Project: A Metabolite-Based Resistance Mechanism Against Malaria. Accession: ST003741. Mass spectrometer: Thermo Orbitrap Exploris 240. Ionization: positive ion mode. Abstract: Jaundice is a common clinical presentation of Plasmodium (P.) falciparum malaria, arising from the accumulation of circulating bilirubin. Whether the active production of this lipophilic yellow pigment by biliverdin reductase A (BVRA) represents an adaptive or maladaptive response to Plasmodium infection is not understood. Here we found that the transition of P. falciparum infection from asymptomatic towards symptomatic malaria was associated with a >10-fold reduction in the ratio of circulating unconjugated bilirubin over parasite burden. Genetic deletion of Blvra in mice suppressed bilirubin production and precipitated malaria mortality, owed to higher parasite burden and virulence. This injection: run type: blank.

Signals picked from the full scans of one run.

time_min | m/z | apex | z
11.18 | 89.0788 | 1.4e4 | -
11.18 | 216.2065 | 1.1e4 | -
11.18 | 308.2789 | 9.4e3 | -
11.19 | 709.5133 | 2.2e4 | -
11.19 | 245.1136 | 9.7e3 | -
11.21 | 644.4927 | 9.7e3 | -
11.22 | 297.8631 | 1.4e4 | -
11.22 | 368.8644 | 1.0e4 | -
11.22 | 304.1748 | 9.9e3 | -
11.22 | 202.9982 | 9.4e3 | -
11.22 | 454.3729 | 9.1e3 | -
11.24 | 218.9742 | 1.4e4 | -
11.24 | 352.3050 | 1.1e4 | -
11.24 | 129.1383 | 9.5e3 | -
11.25 | 186.1120 | 9.7e3 | -
11.25 | 480.3335 | 9.4e3 | -
11.25 | 209.2008 | 9.1e3 | -
11.27 | 149.9525 | 1.4e4 | -
11.27 | 172.1151 | 1.1e4 | -
11.27 | 296.8650 | 9.2e3 | -
11.27 | 360.2373 | 9.1e3 | -
11.28 | 185.1280 | 1.4e4 | -
11.28 | 332.8793 | 1.1e4 | -
11.28 | 296.2578 | 1.0e4 | -
11.30 | 171.0073 | 1.0e4 | -
11.30 | 142.0971 | 9.8e3 | -
11.32 | 307.8921 | 2.2e4 | -
11.32 | 215.9828 | 1.3e4 | -
11.32 | 571.4595 | 9.1e3 | -
11.33 | 350.8454 | 1.1e4 | -
11.33 | 352.2451 | 9.8e3 | -
11.35 | 308.0904 | 4.0e4 | -
11.35 | 448.3623 | 1.4e4 | -
11.35 | 200.1640 | 1.1e4 | -
11.35 | 153.1383 | 1.1e4 | -
11.35 | 176.9522 | 1.0e4 | -
11.36 | 286.2371 | 1.1e4 | -
11.36 | 243.2061 | 9.7e3 | -
11.36 | 366.2842 | 9.1e3 | -
11.38 | 171.1852 | 1.2e4 | -
